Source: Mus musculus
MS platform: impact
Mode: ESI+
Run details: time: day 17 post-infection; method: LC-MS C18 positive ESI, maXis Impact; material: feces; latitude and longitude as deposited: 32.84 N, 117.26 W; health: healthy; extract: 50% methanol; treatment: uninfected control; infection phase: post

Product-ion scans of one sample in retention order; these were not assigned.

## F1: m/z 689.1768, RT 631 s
s (over 40%):
117.096 175.137 233.179 389.253 405.248 438.290 446.288 447.295 504.329 505.336 563.378 621.422 637.417 679.463

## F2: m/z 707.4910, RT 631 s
w (up to 10%):
380.248 409.269 410.261 439.282 468.302 497.324
m (10 to 40%):
117.096 389.254 447.296 505.336 563.379 621.420 679.462
s (over 40%):
707.482

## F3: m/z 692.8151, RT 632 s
w (up to 10%):
117.096 175.138 389.254 417.268 438.291 446.288 475.310 504.330 563.378 621.420 679.464
m (10 to 40%):
447.296 505.336
s (over 40%):
692.807

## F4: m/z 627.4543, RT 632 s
m (10 to 40%):
175.137 380.248 409.269 438.792 496.332 622.425
s (over 40%):
117.096 389.254 438.290 447.295 467.310 505.336 563.378 621.420

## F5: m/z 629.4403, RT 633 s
w (up to 10%):
117.096 175.137 380.249 496.332 622.423
m (10 to 40%):
389.253 409.270 438.291 447.295 467.311 505.336 563.379 621.420
s (over 40%):
629.431

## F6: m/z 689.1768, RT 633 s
s (over 40%):
117.096 175.137 389.254 405.250 446.287 447.295 475.310 504.328 505.336 563.378 621.420 637.414 679.460 687.127

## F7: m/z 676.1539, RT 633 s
s (over 40%):
117.096 175.137 389.253 419.263 424.277 447.294 453.299 477.304 505.334 535.347 563.379 593.388 621.420 651.430

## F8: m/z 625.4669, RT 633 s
m (10 to 40%):
175.137 313.202 331.211 380.249 496.332
s (over 40%):
117.096 389.254 409.270 438.291 447.295 467.311 505.336 563.378 621.420

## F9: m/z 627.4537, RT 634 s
m (10 to 40%):
175.137 331.212 496.332 622.422
s (over 40%):
117.096 380.250 389.253 409.270 438.290 447.294 467.311 505.336 563.378 621.419

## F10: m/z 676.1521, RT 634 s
s (over 40%):
117.096 175.138 361.221 389.254 419.262 424.275 447.296 453.295 477.305 505.335 563.378 593.387 621.420 651.429

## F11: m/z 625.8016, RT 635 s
m (10 to 40%):
175.137 313.202 331.212 496.332
s (over 40%):
117.096 380.249 389.253 409.271 438.291 447.295 467.312 505.337 563.379 621.420

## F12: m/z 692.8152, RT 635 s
s (over 40%):
117.096 175.138 389.254 405.249 417.266 438.291 446.287 447.295 463.289 475.307 505.335 563.377 621.419 679.460

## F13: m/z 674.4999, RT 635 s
s (over 40%):
117.096 175.137 389.253 419.263 424.275 438.291 447.295 453.295 477.305 505.337 563.378 593.389 621.420 651.431

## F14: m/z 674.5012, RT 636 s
s (over 40%):
117.096 175.137 389.253 419.262 424.274 447.294 453.295 477.303 482.316 505.335 563.378 593.386 621.418 651.431

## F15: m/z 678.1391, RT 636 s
s (over 40%):
117.096 389.254 395.253 409.269 419.264 424.274 438.289 447.294 453.296 482.316 505.335 563.377 621.418 651.431

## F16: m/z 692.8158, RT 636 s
s (over 40%):
117.095 389.252 405.248 409.268 417.266 438.289 446.286 447.293 475.308 505.335 563.376 621.421 637.412 679.461

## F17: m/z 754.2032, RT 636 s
m (10 to 40%):
99.085 115.081 389.254 621.421 679.459 737.504
s (over 40%):
117.096 157.126 175.137 233.177 447.292 505.337 750.501 750.833

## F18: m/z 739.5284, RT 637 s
m (10 to 40%):
133.090 461.294 505.339 735.827
s (over 40%):
99.086 115.080 117.096 157.127 175.137 233.179 447.295 736.159 736.499 737.501

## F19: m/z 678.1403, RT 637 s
s (over 40%):
117.096 389.252 395.253 409.268 419.263 424.274 447.294 453.295 477.304 482.313 505.335 563.377 621.418 651.430

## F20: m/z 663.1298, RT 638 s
s (over 40%):
117.096 375.237 389.252 431.281 433.278 447.293 460.300 489.321 491.318 505.332 549.361 563.377 607.403 621.417

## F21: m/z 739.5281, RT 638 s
m (10 to 40%):
115.080 461.293 563.373 737.503
s (over 40%):
99.086 117.096 157.126 175.136 233.177 447.295 505.333 679.459 736.158 736.492

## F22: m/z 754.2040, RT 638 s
m (10 to 40%):
389.252
s (over 40%):
99.085 115.080 117.095 157.125 175.137 233.177 447.296 505.335 563.377 621.419 679.456 711.447 737.500

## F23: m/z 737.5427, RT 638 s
m (10 to 40%):
389.253 490.314
s (over 40%):
117.095 133.091 157.126 175.137 233.178 447.291 505.336 563.375 621.417 679.457 735.489 735.823

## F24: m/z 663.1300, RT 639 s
s (over 40%):
117.096 375.237 389.253 402.261 431.283 433.279 447.294 460.303 489.326 491.320 505.336 563.377 607.405 621.418

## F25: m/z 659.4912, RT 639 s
s (over 40%):
117.095 175.137 375.237 389.252 431.281 433.280 447.294 460.302 491.319 505.336 549.361 563.376 607.401 621.419

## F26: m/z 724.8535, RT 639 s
m (10 to 40%):
389.253 563.378 621.420 651.427 681.439 721.822
s (over 40%):
99.086 117.096 157.126 175.137 447.295 505.334 679.462 721.485

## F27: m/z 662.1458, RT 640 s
s (over 40%):
117.096 175.137 389.253 402.263 431.283 433.279 447.295 460.304 489.324 491.321 505.335 563.377 607.404 621.418

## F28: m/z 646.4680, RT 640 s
s (over 40%):
117.096 175.138 380.248 389.253 409.270 438.291 447.296 467.312 505.336 563.377 621.420 643.436 643.774 644.105

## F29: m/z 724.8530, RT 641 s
s (over 40%):
99.086 117.096 157.126 175.138 233.178 389.254 409.271 447.296 497.325 505.335 563.378 621.422 679.464 721.485

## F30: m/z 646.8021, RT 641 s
m (10 to 40%):
233.179 643.776
s (over 40%):
117.096 175.137 380.250 389.254 409.270 438.289 447.295 467.312 496.336 505.337 563.378 621.420

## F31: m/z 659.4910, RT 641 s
s (over 40%):
117.096 175.137 375.238 389.254 431.282 433.278 438.292 447.296 491.320 505.338 549.363 563.378 607.405 621.419

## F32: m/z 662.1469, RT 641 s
s (over 40%):
117.096 175.137 375.238 389.254 431.283 433.280 438.291 447.296 491.321 505.337 549.363 563.379 607.404 621.421

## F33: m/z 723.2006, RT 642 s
s (over 40%):
115.081 117.096 157.127 175.138 389.254 439.281 447.294 505.336 563.377 621.420 679.461 720.816 721.149 721.486

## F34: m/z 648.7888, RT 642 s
w (up to 10%):
175.137 438.793 496.334
m (10 to 40%):
117.097 380.251 389.255 409.271 438.292 447.296 467.313 505.337 563.379 621.421
s (over 40%):
648.780

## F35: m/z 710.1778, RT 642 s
s (over 40%):
115.081 117.096 157.127 175.138 233.180 389.254 446.290 447.295 505.337 563.380 621.420 637.418 679.461 695.457

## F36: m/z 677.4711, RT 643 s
w (up to 10%):
175.137 233.179 389.253 409.273 424.277 438.291 505.340 535.347 563.380 621.422 651.430
m (10 to 40%):
117.097 447.295
s (over 40%):
677.463

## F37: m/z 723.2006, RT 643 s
s (over 40%):
117.096 175.137 233.179 389.255 438.291 447.295 497.322 505.337 563.378 621.421 679.463 720.817 721.151 721.488

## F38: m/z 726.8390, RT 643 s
w (up to 10%):
117.096 175.138 381.240 438.290 439.283 467.313 468.302 497.325 505.335 621.420 679.463 681.443
m (10 to 40%):
447.296
s (over 40%):
726.830

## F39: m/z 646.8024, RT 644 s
m (10 to 40%):
175.137 313.202 438.793
s (over 40%):
117.096 380.250 389.254 409.269 438.291 447.295 467.312 496.333 505.337 563.379 621.421

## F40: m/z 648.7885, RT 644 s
w (up to 10%):
117.096 380.249 448.299 496.334 525.354
m (10 to 40%):
389.255 409.271 438.292 447.296 467.312 505.338 563.379 621.421
s (over 40%):
648.780

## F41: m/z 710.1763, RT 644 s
s (over 40%):
117.096 157.127 175.137 233.179 389.254 405.250 447.296 463.291 505.339 563.379 621.421 637.416 679.464 695.457

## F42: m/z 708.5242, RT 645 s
s (over 40%):
117.096 175.137 389.254 405.251 417.267 446.289 447.295 463.291 475.313 504.330 505.336 563.379 621.422 679.463

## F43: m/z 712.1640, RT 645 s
w (up to 10%):
117.096 175.137 388.247 389.253 409.268 417.268 446.288 475.307 505.337 533.351 563.380 679.464
m (10 to 40%):
447.294
s (over 40%):
712.154

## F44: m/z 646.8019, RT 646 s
m (10 to 40%):
175.137 380.249 496.331 525.351 622.422
s (over 40%):
117.096 389.253 409.269 438.290 447.294 467.309 505.337 563.377 621.418

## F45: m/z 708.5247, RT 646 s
s (over 40%):
117.096 175.137 389.252 405.247 446.286 447.293 475.307 505.335 563.377 621.420 679.458 695.454 706.138 706.474

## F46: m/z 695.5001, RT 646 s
s (over 40%):
117.096 175.137 233.179 389.253 419.263 438.289 447.294 477.303 505.335 535.344 563.377 621.417 651.428 679.459

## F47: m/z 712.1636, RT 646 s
s (over 40%):
117.095 175.137 388.245 389.252 409.270 417.266 446.286 447.294 475.307 504.329 505.335 563.376 621.417 679.459

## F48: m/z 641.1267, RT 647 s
m (10 to 40%):
115.081 157.126 233.179 380.249 409.269 438.288 467.311
s (over 40%):
117.096 175.136 389.253 447.293 505.335 563.377 621.418

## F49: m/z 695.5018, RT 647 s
s (over 40%):
117.096 175.138 389.254 419.265 447.296 453.297 477.306 482.318 505.338 535.349 563.379 593.392 621.422 679.462

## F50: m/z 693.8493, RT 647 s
s (over 40%):
117.096 175.138 389.254 419.264 424.277 447.296 453.296 477.307 482.319 505.337 563.380 621.422 651.433 679.462

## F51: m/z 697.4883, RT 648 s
w (up to 10%):
389.254 395.256 419.264 424.276 438.292 482.319 505.338 563.382 621.422
m (10 to 40%):
117.096 447.296 453.296 679.464
s (over 40%):
697.480

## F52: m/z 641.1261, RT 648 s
m (10 to 40%):
99.086 157.126 233.179 496.332
s (over 40%):
117.096 175.137 389.254 409.271 438.292 447.296 467.313 505.339 563.381 621.422

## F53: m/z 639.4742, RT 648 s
m (10 to 40%):
157.127 186.129 233.179
s (over 40%):
117.096 175.138 380.249 389.254 409.271 438.292 447.296 467.312 505.339 563.379 621.422

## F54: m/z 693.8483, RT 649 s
s (over 40%):
117.097 175.138 389.257 419.266 438.295 447.298 453.300 482.320 505.341 563.382 593.391 621.424 651.434 679.465

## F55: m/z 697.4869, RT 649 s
w (up to 10%):
117.097 395.256 409.273 419.267 424.277 453.300 467.314 482.320 505.338 621.422 651.434 679.466
m (10 to 40%):
447.297
s (over 40%):
697.483

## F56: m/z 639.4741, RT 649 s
m (10 to 40%):
233.181 380.252 438.293 448.301 467.314 496.334
s (over 40%):
117.097 175.138 389.255 409.272 447.297 505.339 563.383 621.424

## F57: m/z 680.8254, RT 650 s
s (over 40%):
117.097 175.139 389.257 438.295 447.297 491.322 505.340 563.381 677.461 677.714 677.798 677.962 678.461 678.704

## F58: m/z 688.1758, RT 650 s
m (10 to 40%):
99.086 115.081 157.128 477.308 535.348 663.126
s (over 40%):
117.097 175.139 233.181 389.258 419.267 447.300 505.340 621.424

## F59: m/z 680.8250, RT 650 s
s (over 40%):
117.096 175.137 389.253 431.283 433.281 447.295 491.323 505.336 563.380 607.404 621.424 665.447 677.460 677.959

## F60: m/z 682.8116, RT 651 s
w (up to 10%):
175.137 402.261 409.269 431.283 433.278 563.380 621.421 665.449
m (10 to 40%):
117.096 447.295 460.305 505.337 679.461
s (over 40%):
682.803

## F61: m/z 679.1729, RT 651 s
s (over 40%):
117.096 175.137 389.254 431.282 433.279 438.292 447.296 489.326 491.321 505.336 563.379 621.420 665.446 677.458

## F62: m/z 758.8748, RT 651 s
m (10 to 40%):
99.086 186.127 432.272 563.382 755.839
s (over 40%):
117.096 157.127 175.137 233.178 505.341 679.465 737.507 755.174 755.507

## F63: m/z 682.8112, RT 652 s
s (over 40%):
117.095 389.253 402.261 431.281 433.278 438.290 447.294 460.303 491.320 505.336 563.376 621.416 665.443 679.460

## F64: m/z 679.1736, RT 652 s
s (over 40%):
117.095 389.254 409.269 431.281 433.279 447.295 467.311 489.324 491.321 505.335 563.378 607.402 621.419 665.444

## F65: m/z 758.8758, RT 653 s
m (10 to 40%):
99.086 563.375 679.459
s (over 40%):
117.096 157.127 175.137 233.179 447.294 490.313 505.336 621.415 737.501 755.173 755.505

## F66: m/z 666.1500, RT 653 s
m (10 to 40%):
175.136 496.329
s (over 40%):
117.095 389.252 409.271 438.288 447.292 467.309 505.335 563.377 621.417 662.784 663.118 663.455

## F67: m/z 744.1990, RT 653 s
s (over 40%):
87.051 115.079 117.096 157.125 175.136 233.179 447.295 468.303 505.334 681.440 737.505 740.492 740.830 741.164

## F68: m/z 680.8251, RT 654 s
s (over 40%):
117.096 175.137 389.253 431.282 433.279 438.290 447.294 491.319 505.336 549.362 563.377 607.402 621.417 665.447

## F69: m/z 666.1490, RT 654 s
m (10 to 40%):
380.249
s (over 40%):
117.096 175.137 389.254 409.268 438.291 447.294 467.310 496.331 505.336 563.377 621.417 662.787 663.122

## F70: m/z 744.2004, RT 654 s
s (over 40%):
115.080 117.096 157.127 175.136 233.179 468.301 505.336 563.377 621.421 679.462 739.483 740.495 740.835 741.166

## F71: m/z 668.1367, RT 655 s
m (10 to 40%):
175.137 313.202
s (over 40%):
117.096 380.247 389.253 409.269 438.290 447.295 467.309 496.332 505.335 525.353 563.377 621.419

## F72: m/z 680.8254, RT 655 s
s (over 40%):
117.096 175.137 389.252 431.282 433.279 447.294 460.303 491.322 505.335 549.361 563.378 607.403 621.418 665.445

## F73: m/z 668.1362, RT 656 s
s (over 40%):
117.096 175.137 380.249 389.253 409.269 438.290 447.293 467.312 467.813 496.331 505.336 525.353 563.377 621.420

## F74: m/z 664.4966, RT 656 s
m (10 to 40%):
438.793 525.353
s (over 40%):
117.096 175.138 380.249 389.252 409.269 438.291 447.294 467.311 496.331 505.336 563.378 621.419

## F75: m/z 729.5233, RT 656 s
m (10 to 40%):
563.377
s (over 40%):
117.095 157.127 175.137 233.178 389.252 417.269 438.290 447.297 475.307 504.330 505.336 621.421 679.461

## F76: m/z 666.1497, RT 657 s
m (10 to 40%):
438.792 525.353
s (over 40%):
117.096 175.137 380.249 389.253 409.269 438.289 447.294 467.311 496.331 505.336 563.377 621.420

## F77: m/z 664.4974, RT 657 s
m (10 to 40%):
175.136 438.791 525.353
s (over 40%):
117.096 380.249 389.253 409.270 438.290 447.294 467.311 496.332 505.336 563.377 621.420

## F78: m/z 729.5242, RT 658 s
s (over 40%):
117.096 157.127 175.136 233.178 389.253 405.248 447.293 463.287 475.306 505.335 563.375 621.417 637.412 679.460

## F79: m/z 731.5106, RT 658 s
s (over 40%):
117.096 157.127 175.137 388.246 417.268 446.285 447.292 475.309 504.328 505.336 533.350 563.377 621.419 679.458

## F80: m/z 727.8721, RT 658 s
s (over 40%):
117.096 157.127 175.137 233.178 389.254 417.266 446.288 447.292 475.311 504.328 505.336 563.377 621.421 679.459

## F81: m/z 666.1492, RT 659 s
m (10 to 40%):
380.251 467.815 525.355
s (over 40%):
117.096 175.138 389.255 409.270 438.292 447.297 467.314 496.333 505.338 563.379 621.422

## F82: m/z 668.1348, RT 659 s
w (up to 10%):
117.096 438.794 525.354
m (10 to 40%):
380.250 389.255 409.271 438.292 447.296 467.314 496.333 505.338 563.380 621.421
s (over 40%):
668.129

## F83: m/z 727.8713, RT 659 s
s (over 40%):
117.097 175.138 389.253 438.292 446.290 447.296 475.309 504.331 505.337 563.379 621.423 679.464 695.458 725.492

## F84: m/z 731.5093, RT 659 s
w (up to 10%):
117.096 175.137 389.254 438.292 446.288 447.295 475.310 504.332 505.337 533.351 563.379 621.421 679.463
s (over 40%):
731.503

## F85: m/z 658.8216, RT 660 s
m (10 to 40%):
157.128 233.178 380.248
s (over 40%):
117.097 175.138 389.254 409.271 438.292 447.297 467.314 496.335 505.340 563.378 621.421

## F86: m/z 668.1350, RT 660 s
w (up to 10%):
117.096 380.250 438.796 525.356
m (10 to 40%):
389.255 409.272 438.293 447.297 467.314 496.334 505.339 563.382 621.424
s (over 40%):
668.130

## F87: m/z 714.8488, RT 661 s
s (over 40%):
99.086 117.097 175.138 389.258 419.266 424.276 447.299 477.308 482.321 505.341 621.422 651.434 679.466 709.475

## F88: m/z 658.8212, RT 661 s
m (10 to 40%):
525.358
s (over 40%):
117.096 175.138 233.180 380.251 389.256 409.272 438.293 447.297 467.314 496.335 505.338 563.380 621.424

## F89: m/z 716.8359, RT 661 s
w (up to 10%):
175.138 389.255 409.271 419.265 438.293 482.317 505.338 563.381 709.477
m (10 to 40%):
117.097 424.279 447.297 453.298
s (over 40%):
716.829

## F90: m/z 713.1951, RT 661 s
s (over 40%):
117.096 175.138 389.256 409.273 424.277 438.293 447.298 453.299 482.320 505.339 563.380 621.424 679.466 709.474

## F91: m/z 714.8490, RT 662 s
s (over 40%):
117.096 175.137 419.266 447.296 467.313 477.305 482.316 505.336 563.378 593.390 621.419 651.430 679.463 709.472
